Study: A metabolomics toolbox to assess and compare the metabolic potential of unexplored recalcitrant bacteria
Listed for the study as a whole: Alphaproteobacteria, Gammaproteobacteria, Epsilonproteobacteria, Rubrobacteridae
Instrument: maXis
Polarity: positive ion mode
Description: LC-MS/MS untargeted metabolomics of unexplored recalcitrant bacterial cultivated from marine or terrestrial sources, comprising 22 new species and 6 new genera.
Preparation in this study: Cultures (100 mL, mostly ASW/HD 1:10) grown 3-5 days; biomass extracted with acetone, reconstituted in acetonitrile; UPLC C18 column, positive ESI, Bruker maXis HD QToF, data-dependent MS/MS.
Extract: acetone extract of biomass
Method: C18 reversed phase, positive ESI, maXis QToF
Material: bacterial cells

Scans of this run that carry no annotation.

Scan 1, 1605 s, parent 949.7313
BEGIN PEAKS
- 949.730(100)
END PEAKS

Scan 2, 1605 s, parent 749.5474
BEGIN PEAKS
- 747.012(4)
- 747.535(1)
- 748.038(1)
- 749.548(100)
END PEAKS

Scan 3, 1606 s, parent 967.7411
BEGIN PEAKS
- 967.742(100)
END PEAKS

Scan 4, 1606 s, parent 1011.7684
BEGIN PEAKS
- 727.494(1)
- 729.509(2)
- 1011.767(100)
END PEAKS

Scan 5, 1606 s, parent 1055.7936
BEGIN PEAKS
- 771.523(2)
- 773.538(2)
- 1055.794(100)
END PEAKS

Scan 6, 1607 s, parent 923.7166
BEGIN PEAKS
- 923.716(100)
END PEAKS

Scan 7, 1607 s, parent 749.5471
BEGIN PEAKS
- 747.014(2)
- 747.539(2)
- 748.040(1)
- 749.547(100)
END PEAKS

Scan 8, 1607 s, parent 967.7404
BEGIN PEAKS
- 967.741(100)
END PEAKS

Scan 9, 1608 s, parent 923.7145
BEGIN PEAKS
- 923.713(100)
END PEAKS

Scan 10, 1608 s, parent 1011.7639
BEGIN PEAKS
- 1011.766(100)
END PEAKS

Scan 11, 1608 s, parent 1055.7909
BEGIN PEAKS
- 773.535(3)
- 1055.794(100)
END PEAKS

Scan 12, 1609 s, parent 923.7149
BEGIN PEAKS
- 923.716(100)
END PEAKS

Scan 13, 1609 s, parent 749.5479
BEGIN PEAKS
- 747.544(2)
- 749.548(100)
END PEAKS

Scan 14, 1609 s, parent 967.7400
BEGIN PEAKS
- 967.743(100)
END PEAKS

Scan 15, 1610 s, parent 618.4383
BEGIN PEAKS
- 583.417(4)
- 583.921(6)
- 618.440(100)
END PEAKS

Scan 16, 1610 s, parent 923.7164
BEGIN PEAKS
- 923.715(100)
END PEAKS

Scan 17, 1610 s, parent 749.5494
BEGIN PEAKS
- 747.541(2)
- 749.547(100)
END PEAKS

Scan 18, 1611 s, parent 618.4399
BEGIN PEAKS
- 583.421(3)
- 583.920(5)
- 618.439(100)
END PEAKS

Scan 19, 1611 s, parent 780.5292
BEGIN PEAKS
- 309.279(4)
- 741.498(2)
- 745.508(3)
- 778.050(3)
- 778.549(3)
- 780.529(100)
END PEAKS

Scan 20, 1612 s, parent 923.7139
BEGIN PEAKS
- 923.715(100)
END PEAKS

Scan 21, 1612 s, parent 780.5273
BEGIN PEAKS
- 309.278(4)
- 741.494(1)
- 778.054(1)
- 778.549(1)
- 780.528(100)
END PEAKS

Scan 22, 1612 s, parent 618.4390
BEGIN PEAKS
- 583.417(6)
- 583.919(4)
- 618.440(100)
END PEAKS

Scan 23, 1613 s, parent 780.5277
BEGIN PEAKS
- 309.280(5)
- 310.282(1)
- 741.500(1)
- 742.502(1)
- 778.052(1)
- 778.555(1)
- 780.529(100)
END PEAKS

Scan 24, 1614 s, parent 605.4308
BEGIN PEAKS
- 90.977(2)
- 265.963(5)
- 605.431(100)
END PEAKS

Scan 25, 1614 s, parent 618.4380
BEGIN PEAKS
- 583.419(6)
- 583.918(4)
- 584.423(2)
- 618.439(100)
END PEAKS

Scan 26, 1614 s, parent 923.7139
BEGIN PEAKS
- 226.951(1)
- 923.716(100)
END PEAKS

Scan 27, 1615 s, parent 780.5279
BEGIN PEAKS
- 309.279(7)
- 310.283(2)
- 741.496(1)
- 778.051(1)
- 778.551(1)
- 780.527(100)
END PEAKS

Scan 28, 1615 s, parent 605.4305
BEGIN PEAKS
- 90.976(1)
- 129.988(1)
- 226.951(2)
- 265.963(3)
- 605.431(100)
END PEAKS

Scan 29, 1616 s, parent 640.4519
BEGIN PEAKS
- 605.431(6)
- 605.934(3)
- 606.434(2)
- 640.452(100)
END PEAKS

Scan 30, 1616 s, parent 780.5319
BEGIN PEAKS
- 309.279(7)
- 310.282(2)
- 741.499(1)
- 778.053(1)
- 778.552(1)
- 780.528(100)
END PEAKS

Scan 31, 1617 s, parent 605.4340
BEGIN PEAKS
- 90.977(1)
- 129.988(1)
- 226.951(2)
- 265.962(3)
- 605.431(100)
END PEAKS

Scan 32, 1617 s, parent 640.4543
BEGIN PEAKS
- 605.432(5)
- 605.933(3)
- 606.434(1)
- 640.452(100)
END PEAKS

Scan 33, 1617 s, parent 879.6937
BEGIN PEAKS
- 90.977(2)
- 226.952(4)
- 780.529(8)
- 781.028(5)
- 781.531(3)
- 879.689(100)
END PEAKS

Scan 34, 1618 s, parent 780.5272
BEGIN PEAKS
- 309.280(8)
- 310.283(2)
- 741.497(1)
- 778.051(1)
- 778.552(1)
- 780.528(100)
END PEAKS

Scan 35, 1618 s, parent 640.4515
BEGIN PEAKS
- 605.430(4)
- 605.932(2)
- 606.431(1)
- 640.452(100)
END PEAKS

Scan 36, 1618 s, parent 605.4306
BEGIN PEAKS
- 90.977(1)
- 226.953(1)
- 265.962(2)
- 605.431(100)
END PEAKS

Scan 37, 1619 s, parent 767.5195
BEGIN PEAKS
- 90.977(2)
- 226.951(3)
- 283.263(3)
- 309.279(3)
- 362.927(2)
- 430.914(2)
- 765.542(2)
- 767.520(100)
END PEAKS

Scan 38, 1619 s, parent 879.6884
BEGIN PEAKS
- 90.976(3)
- 226.951(5)
- 265.963(1)
- 362.928(2)
- 780.529(8)
- 781.030(7)
- 781.534(4)
- 879.689(100)
END PEAKS

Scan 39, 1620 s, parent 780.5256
BEGIN PEAKS
- 309.279(8)
- 310.282(2)
- 741.496(1)
- 778.049(1)
- 778.553(1)
- 780.528(100)
END PEAKS

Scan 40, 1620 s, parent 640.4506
BEGIN PEAKS
- 605.432(3)
- 605.932(2)
- 606.433(1)
- 640.452(100)
END PEAKS

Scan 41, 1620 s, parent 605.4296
BEGIN PEAKS
- 90.976(1)
- 129.987(1)
- 226.951(1)
- 265.962(2)
- 605.431(100)
END PEAKS

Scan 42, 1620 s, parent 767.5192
BEGIN PEAKS
- 90.977(2)
- 226.951(2)
- 283.264(3)
- 309.279(4)
- 362.927(2)
- 430.913(1)
- 765.541(2)
- 767.519(100)
END PEAKS

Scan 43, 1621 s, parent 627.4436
BEGIN PEAKS
- 626.434(2)
- 626.939(1)
- 627.444(100)
END PEAKS

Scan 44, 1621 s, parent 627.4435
BEGIN PEAKS
- 311.295(1)
- 627.444(100)
END PEAKS

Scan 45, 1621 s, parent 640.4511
BEGIN PEAKS
- 605.431(2)
- 605.933(2)
- 606.433(1)
- 640.452(100)
END PEAKS

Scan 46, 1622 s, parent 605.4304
BEGIN PEAKS
- 90.977(1)
- 129.988(1)
- 226.950(1)
- 265.963(2)
- 605.431(100)
END PEAKS

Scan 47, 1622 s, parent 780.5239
BEGIN PEAKS
- 309.279(6)
- 310.282(2)
- 741.499(1)
- 778.051(1)
- 778.553(1)
- 780.528(100)
END PEAKS

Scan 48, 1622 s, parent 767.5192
BEGIN PEAKS
- 90.977(1)
- 226.952(2)
- 283.263(3)
- 284.266(1)
- 309.279(3)
- 310.284(1)
- 362.926(2)
- 430.912(1)
- 765.546(1)
- 767.520(100)
END PEAKS

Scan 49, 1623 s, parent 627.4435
BEGIN PEAKS
- 309.280(1)
- 311.295(1)
- 627.445(100)
END PEAKS

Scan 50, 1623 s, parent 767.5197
BEGIN PEAKS
- 90.977(2)
- 226.952(2)
- 283.264(3)
- 284.268(1)
- 309.279(3)
- 310.283(1)
- 362.926(1)
- 430.916(1)
- 765.541(1)
- 767.521(100)
END PEAKS

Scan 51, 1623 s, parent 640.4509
BEGIN PEAKS
- 605.430(2)
- 605.931(1)
- 640.452(100)
END PEAKS

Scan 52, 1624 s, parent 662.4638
BEGIN PEAKS
- 120.988(1)
- 627.443(16)
- 627.946(13)
- 628.448(7)
- 628.950(2)
- 662.464(100)
END PEAKS

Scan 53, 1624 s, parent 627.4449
BEGIN PEAKS
- 311.295(1)
- 627.443(100)
END PEAKS

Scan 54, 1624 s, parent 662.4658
BEGIN PEAKS
- 627.443(15)
- 627.944(11)
- 628.445(5)
- 628.950(2)
- 662.465(100)
END PEAKS

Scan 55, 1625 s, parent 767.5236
BEGIN PEAKS
- 90.977(2)
- 158.964(1)
- 226.951(3)
- 283.264(3)
- 309.280(3)
- 310.283(1)
- 362.926(2)
- 430.913(1)
- 765.542(1)
- 767.521(100)
END PEAKS

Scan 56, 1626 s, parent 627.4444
BEGIN PEAKS
- 311.296(1)
- 627.444(100)
END PEAKS

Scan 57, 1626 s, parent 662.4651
BEGIN PEAKS
- 256.962(1)
- 309.280(1)
- 337.311(1)
- 627.445(11)
- 627.945(8)
- 628.448(4)
- 628.945(1)
- 662.465(100)
END PEAKS

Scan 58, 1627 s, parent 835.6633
BEGIN PEAKS
- 90.977(14)
- 226.952(14)
- 362.926(14)
- 430.914(9)
- 767.519(5)
- 768.023(6)
- 768.522(5)
- 803.044(5)
- 835.663(100)
END PEAKS

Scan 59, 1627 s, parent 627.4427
BEGIN PEAKS
- 309.281(1)
- 311.294(1)
- 627.444(100)
END PEAKS

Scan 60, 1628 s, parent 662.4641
BEGIN PEAKS
- 309.279(1)
- 337.311(1)
- 627.444(8)
- 627.946(6)
- 628.446(2)
- 628.946(1)
- 662.465(100)
END PEAKS

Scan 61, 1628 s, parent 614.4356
BEGIN PEAKS
- 613.430(3)
- 614.435(100)
END PEAKS

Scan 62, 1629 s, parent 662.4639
BEGIN PEAKS
- 256.963(1)
- 309.280(1)
- 337.310(1)
- 627.445(6)
- 627.947(4)
- 628.447(2)
- 628.948(1)
- 662.465(100)
END PEAKS

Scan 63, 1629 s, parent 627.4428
BEGIN PEAKS
- 311.297(1)
- 627.444(100)
END PEAKS

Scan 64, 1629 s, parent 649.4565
BEGIN PEAKS
- 614.437(3)
- 614.937(2)
- 647.437(1)
- 649.457(100)
END PEAKS

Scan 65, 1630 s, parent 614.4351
BEGIN PEAKS
- 613.427(2)
- 614.436(100)
END PEAKS

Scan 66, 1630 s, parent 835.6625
BEGIN PEAKS
- 90.977(15)
- 158.965(6)
- 226.952(15)
- 362.926(11)
- 430.916(8)
- 662.968(6)
- 802.541(12)
- 803.044(12)
- 803.540(5)
- 835.662(100)
END PEAKS

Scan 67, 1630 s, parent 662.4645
BEGIN PEAKS
- 309.280(1)
- 337.310(1)
- 627.445(5)
- 627.946(3)
- 628.448(1)
- 662.465(100)
END PEAKS

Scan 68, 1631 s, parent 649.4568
BEGIN PEAKS
- 309.279(1)
- 614.435(2)
- 614.937(1)
- 649.457(100)
END PEAKS

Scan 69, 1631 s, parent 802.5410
BEGIN PEAKS
- 120.988(1)
- 226.951(1)
- 309.280(5)
- 310.284(1)
- 768.025(1)
- 800.063(2)
- 800.569(2)
- 802.541(100)
END PEAKS

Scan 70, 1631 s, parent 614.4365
BEGIN PEAKS
- 614.436(100)
END PEAKS

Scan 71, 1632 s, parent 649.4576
BEGIN PEAKS
- 309.281(1)
- 311.295(1)
- 614.436(1)
- 614.937(1)
- 649.457(100)
END PEAKS

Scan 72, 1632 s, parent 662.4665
BEGIN PEAKS
- 120.988(1)
- 256.963(1)
- 309.280(1)
- 337.310(1)
- 627.443(3)
- 627.946(3)
- 628.444(1)
- 662.465(100)
END PEAKS

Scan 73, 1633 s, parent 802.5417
BEGIN PEAKS
- 120.987(1)
- 309.279(4)
- 310.285(1)
- 800.067(1)
- 800.567(2)
- 802.541(100)
END PEAKS

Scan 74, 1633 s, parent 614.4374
BEGIN PEAKS
- 613.422(2)
- 614.087(1)
- 614.435(100)
- 614.937(71)
END PEAKS

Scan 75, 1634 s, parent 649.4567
BEGIN PEAKS
- 309.280(1)
- 311.295(1)
- 614.437(1)
- 649.458(100)
END PEAKS

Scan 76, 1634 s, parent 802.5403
BEGIN PEAKS
- 226.951(1)
- 309.280(6)
- 310.284(1)
- 649.459(1)
- 800.068(1)
- 800.566(1)
- 802.542(100)
END PEAKS

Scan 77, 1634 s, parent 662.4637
BEGIN PEAKS
- 309.278(1)
- 627.442(2)
- 627.945(1)
- 628.448(1)
- 662.465(100)
END PEAKS

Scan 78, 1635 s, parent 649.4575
BEGIN PEAKS
- 309.279(1)
- 311.294(1)
- 649.458(100)
END PEAKS

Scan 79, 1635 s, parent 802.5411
BEGIN PEAKS
- 309.279(6)
- 310.283(2)
- 800.064(1)
- 800.566(1)
- 802.541(100)
END PEAKS

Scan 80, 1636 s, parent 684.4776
BEGIN PEAKS
- 649.457(56)
- 649.958(44)
- 650.461(19)
- 650.962(7)
- 684.478(100)
END PEAKS

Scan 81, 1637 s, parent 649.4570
BEGIN PEAKS
- 309.280(1)
- 311.295(1)
- 649.457(100)
END PEAKS

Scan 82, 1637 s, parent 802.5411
BEGIN PEAKS
- 309.279(6)
- 310.282(2)
- 649.459(1)
- 800.065(1)
- 800.565(1)
- 802.542(100)
END PEAKS

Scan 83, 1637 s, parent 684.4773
BEGIN PEAKS
- 309.279(2)
- 649.458(33)
- 649.959(26)
- 650.461(11)
- 650.963(5)
- 684.478(100)
END PEAKS

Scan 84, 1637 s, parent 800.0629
BEGIN PEAKS
- 69.069(7)
- 81.069(5)
- 95.085(4)
- 97.101(4)
- 309.279(100)
- 310.283(20)
- 800.064(19)
END PEAKS

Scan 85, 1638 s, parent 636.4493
BEGIN PEAKS
- 90.977(12)
- 158.964(3)
- 226.952(31)
- 227.955(2)
- 311.295(2)
- 362.927(7)
- 430.911(3)
- 636.449(100)
END PEAKS

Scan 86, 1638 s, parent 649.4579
BEGIN PEAKS
- 309.279(1)
- 311.295(1)
- 649.458(100)
END PEAKS

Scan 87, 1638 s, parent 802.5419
BEGIN PEAKS
- 309.279(7)
- 310.283(1)
- 800.063(1)
- 800.565(1)
- 802.542(100)
END PEAKS

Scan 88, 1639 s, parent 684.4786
BEGIN PEAKS
- 309.281(1)
- 649.459(22)
- 649.960(16)
- 650.461(6)
- 650.965(2)
- 684.480(100)
END PEAKS

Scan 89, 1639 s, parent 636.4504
BEGIN PEAKS
- 90.977(12)
- 158.964(3)
- 226.952(29)
- 294.939(3)
- 311.295(2)
- 362.927(5)
- 634.457(2)
- 636.450(100)
END PEAKS

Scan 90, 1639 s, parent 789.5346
BEGIN PEAKS
- 90.977(3)
- 158.964(2)
- 226.952(4)
- 283.264(2)
- 789.534(100)
END PEAKS

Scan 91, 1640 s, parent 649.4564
BEGIN PEAKS
- 226.952(1)
- 311.296(1)
- 649.457(100)
END PEAKS

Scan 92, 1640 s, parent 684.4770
BEGIN PEAKS
- 226.952(2)
- 649.457(30)
- 649.959(26)
- 650.460(9)
- 650.962(3)
- 651.465(1)
- 684.478(100)
END PEAKS

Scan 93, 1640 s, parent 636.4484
BEGIN PEAKS
- 90.977(39)
- 158.964(12)
- 226.952(100)
- 294.939(12)
- 362.927(22)
- 430.914(9)
- 636.449(50)
END PEAKS

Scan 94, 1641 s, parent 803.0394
BEGIN PEAKS
- 90.977(21)
- 158.964(16)
- 226.952(38)
- 362.927(10)
- 430.914(9)
- 498.901(5)
- 566.889(5)
- 634.877(3)
- 702.864(3)
- 803.043(100)
END PEAKS

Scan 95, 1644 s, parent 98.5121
BEGIN PEAKS
- 55.935(11)
- 72.937(45)
- 77.999(44)
- 81.937(22)
- 82.996(16)
- 87.004(100)
- 88.004(22)
- 89.002(9)
- 96.010(18)
- 97.010(19)
END PEAKS

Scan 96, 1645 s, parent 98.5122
BEGIN PEAKS
- 55.934(12)
- 72.937(47)
- 77.999(48)
- 78.999(11)
- 81.937(24)
- 82.996(17)
- 87.004(100)
- 88.004(22)
- 96.009(22)
- 97.009(17)
END PEAKS

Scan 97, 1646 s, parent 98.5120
BEGIN PEAKS
- 55.934(10)
- 72.937(45)
- 77.999(46)
- 78.999(8)
- 81.937(25)
- 82.997(22)
- 87.004(100)
- 88.004(14)
- 96.010(20)
- 97.009(10)
END PEAKS

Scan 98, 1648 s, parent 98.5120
BEGIN PEAKS
- 68.993(6)
- 72.937(25)
- 77.998(50)
- 81.937(16)
- 82.996(25)
- 86.006(7)
- 87.004(100)
- 88.004(11)
- 96.009(19)
- 97.009(9)
END PEAKS

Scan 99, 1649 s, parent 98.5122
BEGIN PEAKS
- 68.993(6)
- 72.937(27)
- 77.999(48)
- 78.999(5)
- 81.937(11)
- 82.996(23)
- 87.004(100)
- 88.004(7)
- 96.010(15)
- 97.009(5)
END PEAKS

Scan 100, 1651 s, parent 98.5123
BEGIN PEAKS
- 55.934(9)
- 72.937(35)
- 77.999(40)
- 78.999(6)
- 81.937(17)
- 82.996(18)
- 87.004(100)
- 88.004(9)
- 96.009(20)
- 97.010(7)
END PEAKS
